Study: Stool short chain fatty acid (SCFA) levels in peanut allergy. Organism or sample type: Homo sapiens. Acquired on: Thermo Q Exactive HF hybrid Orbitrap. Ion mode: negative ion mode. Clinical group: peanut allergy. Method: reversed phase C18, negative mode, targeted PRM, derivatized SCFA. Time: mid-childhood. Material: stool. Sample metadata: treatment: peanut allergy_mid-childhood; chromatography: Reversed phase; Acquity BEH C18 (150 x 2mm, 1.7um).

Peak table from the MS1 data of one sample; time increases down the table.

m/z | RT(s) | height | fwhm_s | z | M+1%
200.997 | 412 | 7.5e3 | 3 | - | -
326.879 | 412 | 6.6e3 | 2 | - | -
160.914 | 413 | 2.2e4 | 8 | - | -
249.152 | 413 | 2.0e4 | 2 | - | -
277.066 | 413 | 1.6e4 | 21 | - | -
365.888 | 413 | 1.3e4 | 8 | - | -
357.137 | 413 | 1.2e4 | 4 | - | -
235.861 | 413 | 9.2e3 | 3 | - | -
155.873 | 413 | 7.5e3 | 5 | - | -
295.028 | 413 | 2.2e4 | 6 | - | -
193.050 | 413 | 1.4e4 | 5 | - | -
424.018 | 413 | 1.3e4 | 4 | - | -
432.865 | 413 | 8.3e3 | 2 | - | -
250.964 | 413 | 1.9e4 | 6 | - | -
298.887 | 413 | 1.8e4 | 199 | - | -
218.933 | 413 | 1.4e4 | 4 | - | -
169.091 | 414 | 1.7e4 | 5 | - | -
244.947 | 414 | 1.6e4 | 68 | - | -
313.000 | 414 | 1.5e4 | 6 | - | -
228.960 | 414 | 1.5e4 | 68 | - | -
313.028 | 414 | 1.3e4 | 2 | - | -
169.049 | 414 | 1.2e4 | 6 | - | -
317.061 | 414 | 2.5e4 | 30 | - | -
188.100 | 414 | 2.4e4 | 24 | - | -
349.079 | 414 | 2.4e4 | 3 | - | -
293.030 | 414 | 2.4e4 | 5 | - | -
174.996 | 414 | 2.0e4 | 17 | - | -
327.127 | 414 | 2.0e4 | 20 | - | -
251.148 | 414 | 1.9e4 | 4 | - | -
313.990 | 414 | 1.6e4 | 7 | - | -
289.120 | 414 | 1.5e4 | 4 | - | -
383.016 | 414 | 1.5e4 | 5 | - | -
494.001 | 414 | 2.7e4 | 5 | - | -
482.127 | 414 | 2.3e4 | 5 | - | -
317.024 | 414 | 2.2e4 | 4 | - | -
288.936 | 414 | 2.2e4 | 28 | - | -
447.154 | 414 | 2.2e4 | 2 | - | -
224.882 | 414 | 1.8e4 | 15 | - | -
329.151 | 414 | 1.8e4 | 4 | - | -
480.126 | 414 | 1.7e4 | 3 | - | -
345.182 | 414 | 1.6e4 | 4 | - | -
288.953 | 414 | 1.4e4 | 11 | - | -
181.015 | 414 | 1.3e4 | 28 | - | -
201.112 | 414 | 1.1e4 | 4 | - | -
153.052 | 415 | 2.4e4 | 4 | - | -
349.994 | 415 | 2.1e4 | 4 | - | -
251.006 | 415 | 1.6e4 | 4 | - | -
224.694 | 415 | 1.5e4 | 3 | - | -
183.102 | 415 | 1.4e4 | 8 | - | -
362.874 | 415 | 1.3e4 | 23 | - | -
179.902 | 415 | 1.3e4 | 7 | - | -
252.074 | 415 | 2.4e4 | 4 | - | -
327.084 | 415 | 2.1e4 | 4 | - | -
301.120 | 415 | 1.5e4 | 4 | - | -
171.026 | 415 | 1.4e4 | 56 | - | -
331.039 | 415 | 1.4e4 | 2 | - | -
180.928 | 415 | 1.3e4 | 9 | - | -
201.076 | 415 | 1.3e4 | 9 | - | -
312.084 | 415 | 2.1e4 | 4 | - | -
311.002 | 415 | 2.0e4 | 5 | - | -
200.985 | 415 | 2.0e4 | 6 | - | -
208.127 | 415 | 1.6e4 | 2 | - | -
305.000 | 416 | 2.1e4 | 5 | - | -
277.096 | 416 | 2.0e4 | 6 | - | -
322.886 | 416 | 1.7e4 | 13 | - | -
284.924 | 416 | 1.5e4 | 7 | - | -
174.001 | 416 | 1.4e4 | 6 | - | -
426.209 | 416 | 1.4e4 | 2 | - | -
198.921 | 416 | 1.4e4 | 3 | - | -
211.091 | 416 | 3.1e4 | 4 | - | -
294.885 | 416 | 1.7e4 | 55 | - | -
460.157 | 416 | 1.5e4 | 2 | - | -
438.873 | 416 | 1.1e4 | 3 | - | -
422.184 | 416 | 2.7e4 | 4 | - | -
174.913 | 416 | 2.2e4 | 9 | - | -
178.814 | 416 | 1.3e4 | 9 | - | -
162.018 | 416 | 1.6e4 | 2 | - | -
210.936 | 416 | 1.5e4 | 67 | - | -
154.989 | 416 | 1.0e4 | 49 | - | -
469.912 | 416 | 9.6e3 | 66 | - | -
188.932 | 416 | 9.6e3 | 29 | - | -
330.899 | 417 | 1.4e4 | 68 | - | -
231.087 | 417 | 2.1e4 | 33 | - | -
250.964 | 417 | 1.7e4 | 66 | - | -
192.066 | 417 | 1.7e4 | 6 | - | -
396.881 | 417 | 1.7e4 | 9 | - | -
193.050 | 417 | 1.2e4 | 8 | - | -
168.919 | 417 | 1.0e4 | 23 | - | -
224.912 | 417 | 1.2e4 | 24 | - | -
342.966 | 417 | 1.0e4 | 2 | - | -
190.887 | 417 | 9.5e3 | 17 | - | -
366.874 | 417 | 9.2e3 | 27 | - | -
424.911 | 417 | 6.2e3 | 8 | - | -
276.060 | 417 | 2.8e4 | 4 | - | -
322.065 | 417 | 2.3e4 | 3 | - | -
420.982 | 417 | 2.3e4 | 4 | - | -
222.885 | 417 | 2.0e4 | 67 | - | -
306.049 | 417 | 1.9e4 | 3 | - | -
352.995 | 417 | 1.6e4 | 3 | - | -
249.934 | 417 | 1.5e4 | 24 | - | -
